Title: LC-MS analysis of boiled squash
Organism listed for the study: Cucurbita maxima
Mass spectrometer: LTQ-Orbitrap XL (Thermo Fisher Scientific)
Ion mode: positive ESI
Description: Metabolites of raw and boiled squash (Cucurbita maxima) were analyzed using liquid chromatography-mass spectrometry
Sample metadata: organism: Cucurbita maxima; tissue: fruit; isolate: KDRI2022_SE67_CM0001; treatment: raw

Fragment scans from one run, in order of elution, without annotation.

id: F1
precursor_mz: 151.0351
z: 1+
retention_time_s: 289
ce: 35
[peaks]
109.949 (100%)
110.980 (10%)
127.911 (9%)

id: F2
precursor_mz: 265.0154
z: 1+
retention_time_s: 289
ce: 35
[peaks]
223.892 (100%)
241.649 (39%)

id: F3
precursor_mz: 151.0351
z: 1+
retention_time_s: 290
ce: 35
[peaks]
111.160 (6%)
111.964 (100%)
130.014 (9%)

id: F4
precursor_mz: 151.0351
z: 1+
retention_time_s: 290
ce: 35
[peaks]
110.002 (100%)
110.979 (9%)
127.938 (9%)

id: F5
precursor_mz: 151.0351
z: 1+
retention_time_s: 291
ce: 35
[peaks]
111.932 (100%)
129.847 (10%)

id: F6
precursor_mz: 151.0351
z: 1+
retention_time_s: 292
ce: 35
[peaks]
109.932 (100%)
110.978 (8%)
127.923 (10%)

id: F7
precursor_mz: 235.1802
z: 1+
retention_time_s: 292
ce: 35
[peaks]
86.052 (100%)
87.084 (5%)
217.109 (7%)

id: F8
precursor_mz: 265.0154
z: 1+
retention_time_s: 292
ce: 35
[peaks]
223.884 (100%)
241.690 (42%)

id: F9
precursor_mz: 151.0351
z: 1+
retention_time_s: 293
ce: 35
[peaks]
109.964 (100%)
110.975 (7%)
127.899 (10%)

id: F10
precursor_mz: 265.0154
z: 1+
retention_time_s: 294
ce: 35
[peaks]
223.883 (100%)
241.015 (4%)
241.723 (36%)

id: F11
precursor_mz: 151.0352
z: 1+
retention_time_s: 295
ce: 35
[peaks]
109.957 (100%)
110.993 (7%)
127.931 (11%)

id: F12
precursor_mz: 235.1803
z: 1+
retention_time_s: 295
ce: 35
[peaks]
86.085 (100%)
217.117 (7%)

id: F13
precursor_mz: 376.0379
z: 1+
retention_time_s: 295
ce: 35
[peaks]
307.958 (100%)
308.981 (7%)

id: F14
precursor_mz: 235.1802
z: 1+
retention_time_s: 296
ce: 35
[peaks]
86.056 (100%)
87.069 (5%)
217.151 (6%)

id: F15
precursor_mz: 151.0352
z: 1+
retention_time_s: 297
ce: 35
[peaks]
109.990 (100%)
110.982 (8%)
127.906 (10%)

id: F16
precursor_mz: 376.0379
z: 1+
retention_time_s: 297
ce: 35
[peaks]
307.970 (100%)
308.891 (4%)

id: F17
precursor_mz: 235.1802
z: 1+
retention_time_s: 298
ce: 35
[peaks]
86.041 (100%)
87.040 (5%)
217.210 (5%)

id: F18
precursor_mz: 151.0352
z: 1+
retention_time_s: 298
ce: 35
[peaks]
109.964 (100%)
110.963 (7%)
127.906 (11%)

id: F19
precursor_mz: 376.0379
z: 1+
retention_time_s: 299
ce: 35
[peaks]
307.979 (100%)
308.938 (7%)

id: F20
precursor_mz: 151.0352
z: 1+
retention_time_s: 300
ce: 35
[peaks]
109.935 (100%)
110.967 (8%)
127.911 (10%)

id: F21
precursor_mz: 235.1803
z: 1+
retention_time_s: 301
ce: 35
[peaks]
86.048 (100%)
87.128 (5%)
217.225 (4%)

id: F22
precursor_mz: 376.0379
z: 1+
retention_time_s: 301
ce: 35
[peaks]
307.958 (100%)
308.894 (9%)

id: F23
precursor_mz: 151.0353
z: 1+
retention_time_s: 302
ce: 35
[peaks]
109.965 (100%)
110.985 (6%)
127.899 (8%)

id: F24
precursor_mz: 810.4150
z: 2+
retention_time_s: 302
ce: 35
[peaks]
665.998 (14%)
679.953 (53%)
722.498 (13%)
728.014 (3%)
736.463 (100%)
787.836 (11%)
788.561 (3%)
792.819 (4%)
793.478 (6%)
801.666 (6%)
994.441 (6%)
1065.459 (9%)
1164.515 (23%)
1165.591 (5%)
1221.526 (10%)
1222.603 (4%)

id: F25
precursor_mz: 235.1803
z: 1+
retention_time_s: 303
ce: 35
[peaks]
86.056 (100%)
87.054 (5%)
217.154 (4%)

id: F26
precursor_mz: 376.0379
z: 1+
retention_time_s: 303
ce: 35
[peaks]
307.932 (100%)

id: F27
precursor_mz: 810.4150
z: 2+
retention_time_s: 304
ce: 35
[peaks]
456.316 (4%)
666.093 (20%)
666.997 (4%)
680.028 (84%)
680.979 (16%)
722.449 (11%)
723.078 (8%)
728.070 (10%)
736.342 (100%)
737.054 (83%)
788.122 (24%)
789.005 (4%)
792.845 (5%)
793.534 (5%)
994.284 (6%)
1065.414 (13%)
1066.346 (8%)
1164.521 (31%)
1165.576 (22%)
1166.547 (5%)
1221.534 (15%)
1222.598 (11%)

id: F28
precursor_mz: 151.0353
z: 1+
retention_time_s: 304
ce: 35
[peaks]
109.987 (100%)
127.870 (9%)

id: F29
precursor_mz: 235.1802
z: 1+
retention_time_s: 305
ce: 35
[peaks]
86.068 (100%)
87.120 (5%)
217.260 (4%)

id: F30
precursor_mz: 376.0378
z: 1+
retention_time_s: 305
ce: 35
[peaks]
307.952 (100%)
309.062 (5%)

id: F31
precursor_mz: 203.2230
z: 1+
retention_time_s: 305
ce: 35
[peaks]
72.097 (12%)
98.055 (9%)
112.074 (59%)
113.117 (5%)
115.089 (49%)
130.123 (3%)
132.140 (100%)
138.073 (7%)
186.158 (80%)

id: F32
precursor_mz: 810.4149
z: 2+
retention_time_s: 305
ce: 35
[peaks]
666.056 (13%)
679.773 (39%)
680.396 (13%)
722.541 (14%)
727.633 (4%)
736.462 (100%)
787.939 (19%)
793.148 (8%)
801.636 (7%)
994.433 (4%)
1065.349 (10%)
1066.533 (4%)
1164.460 (25%)
1165.472 (6%)
1221.468 (10%)

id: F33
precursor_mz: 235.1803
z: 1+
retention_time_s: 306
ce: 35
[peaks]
86.053 (100%)
87.150 (5%)
217.119 (3%)

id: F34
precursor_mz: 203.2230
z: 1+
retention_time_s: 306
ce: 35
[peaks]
72.062 (13%)
98.064 (9%)
112.051 (58%)
113.121 (5%)
115.090 (47%)
116.063 (4%)
129.103 (36%)
132.111 (100%)
138.120 (5%)
163.112 (4%)
186.184 (74%)

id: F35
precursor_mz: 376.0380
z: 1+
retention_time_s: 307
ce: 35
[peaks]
307.968 (100%)
308.965 (6%)

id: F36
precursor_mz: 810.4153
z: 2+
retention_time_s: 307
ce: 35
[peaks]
666.060 (12%)
679.803 (25%)
680.533 (28%)
722.400 (8%)
723.130 (7%)
727.720 (5%)
736.600 (100%)
737.517 (10%)
787.879 (10%)
788.543 (9%)
793.138 (6%)
793.969 (4%)
994.306 (3%)
1065.431 (9%)
1066.406 (4%)
1164.453 (20%)
1165.524 (11%)
1221.438 (8%)
1222.506 (6%)

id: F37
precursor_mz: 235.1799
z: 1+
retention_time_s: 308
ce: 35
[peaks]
85.992 (100%)
87.048 (6%)

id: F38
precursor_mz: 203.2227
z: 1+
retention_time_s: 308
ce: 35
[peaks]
72.068 (14%)
98.057 (10%)
112.079 (59%)
115.098 (47%)
129.118 (38%)
132.126 (100%)
138.163 (6%)
186.182 (70%)
187.226 (8%)

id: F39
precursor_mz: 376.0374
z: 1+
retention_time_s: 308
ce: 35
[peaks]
307.942 (100%)
308.961 (6%)

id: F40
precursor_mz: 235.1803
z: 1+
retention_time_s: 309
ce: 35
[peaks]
86.046 (100%)
87.115 (5%)

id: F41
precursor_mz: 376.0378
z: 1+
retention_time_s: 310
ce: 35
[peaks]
307.947 (100%)
308.905 (6%)

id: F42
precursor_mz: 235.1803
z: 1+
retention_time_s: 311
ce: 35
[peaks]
86.072 (100%)
87.056 (5%)

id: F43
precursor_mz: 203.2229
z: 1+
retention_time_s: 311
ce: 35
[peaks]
72.091 (14%)
112.074 (63%)
113.111 (4%)
115.083 (49%)
116.139 (4%)
129.135 (34%)
132.104 (100%)
133.153 (7%)
138.110 (6%)
186.164 (71%)

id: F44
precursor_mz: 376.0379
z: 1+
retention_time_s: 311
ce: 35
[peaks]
307.899 (100%)
308.989 (7%)

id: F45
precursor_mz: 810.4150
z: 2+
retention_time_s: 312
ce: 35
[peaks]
308.258 (3%)
665.851 (12%)
666.486 (3%)
679.953 (54%)
722.462 (13%)
727.618 (4%)
736.475 (100%)
787.791 (14%)
788.417 (4%)
792.800 (5%)
793.589 (4%)
801.650 (6%)
994.432 (6%)
1065.474 (10%)
1164.530 (21%)
1165.495 (6%)
1221.438 (12%)

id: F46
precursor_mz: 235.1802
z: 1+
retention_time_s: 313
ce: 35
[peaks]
86.055 (100%)
87.052 (5%)

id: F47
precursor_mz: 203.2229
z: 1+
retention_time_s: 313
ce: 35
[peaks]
72.051 (16%)
98.054 (10%)
112.082 (61%)
113.109 (5%)
115.107 (47%)
116.075 (3%)
129.073 (35%)
132.102 (100%)
186.207 (73%)
187.207 (7%)

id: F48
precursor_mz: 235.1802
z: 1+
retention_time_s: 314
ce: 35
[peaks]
86.057 (100%)
87.046 (5%)

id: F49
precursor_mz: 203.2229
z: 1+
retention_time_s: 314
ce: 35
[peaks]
72.025 (13%)
98.027 (10%)
112.120 (63%)
113.105 (6%)
115.096 (48%)
116.099 (4%)
129.123 (34%)
132.127 (100%)
186.157 (78%)
187.195 (11%)

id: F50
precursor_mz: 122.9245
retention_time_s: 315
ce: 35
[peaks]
81.996 (28%)
102.075 (88%)
105.936 (100%)
106.943 (38%)

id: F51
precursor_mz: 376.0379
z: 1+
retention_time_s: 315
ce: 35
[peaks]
307.946 (100%)

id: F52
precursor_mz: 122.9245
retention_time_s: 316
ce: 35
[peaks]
81.150 (79%)
87.969 (43%)
97.067 (74%)
103.924 (100%)

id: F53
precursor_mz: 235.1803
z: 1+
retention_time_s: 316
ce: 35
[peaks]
86.055 (100%)
87.096 (6%)

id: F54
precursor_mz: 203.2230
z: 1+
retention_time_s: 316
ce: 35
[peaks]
72.049 (12%)
98.091 (8%)
112.121 (60%)
113.114 (4%)
115.116 (49%)
129.092 (33%)
132.120 (100%)
133.118 (8%)
186.198 (72%)
187.202 (7%)

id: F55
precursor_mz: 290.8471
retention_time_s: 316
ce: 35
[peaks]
122.834 (3%)
206.788 (100%)

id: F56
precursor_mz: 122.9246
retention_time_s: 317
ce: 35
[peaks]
95.125 (33%)
97.040 (86%)
105.103 (31%)
110.921 (100%)
113.105 (47%)

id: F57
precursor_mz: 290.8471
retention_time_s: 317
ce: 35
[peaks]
122.907 (4%)
206.787 (100%)

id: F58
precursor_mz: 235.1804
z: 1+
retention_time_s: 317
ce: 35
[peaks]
86.020 (100%)
87.053 (5%)

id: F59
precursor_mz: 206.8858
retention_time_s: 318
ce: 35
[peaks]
123.022 (100%)

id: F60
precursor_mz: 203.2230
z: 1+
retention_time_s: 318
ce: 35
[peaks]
72.035 (13%)
98.041 (8%)
112.111 (60%)
115.117 (45%)
129.126 (31%)
132.156 (100%)
186.179 (81%)
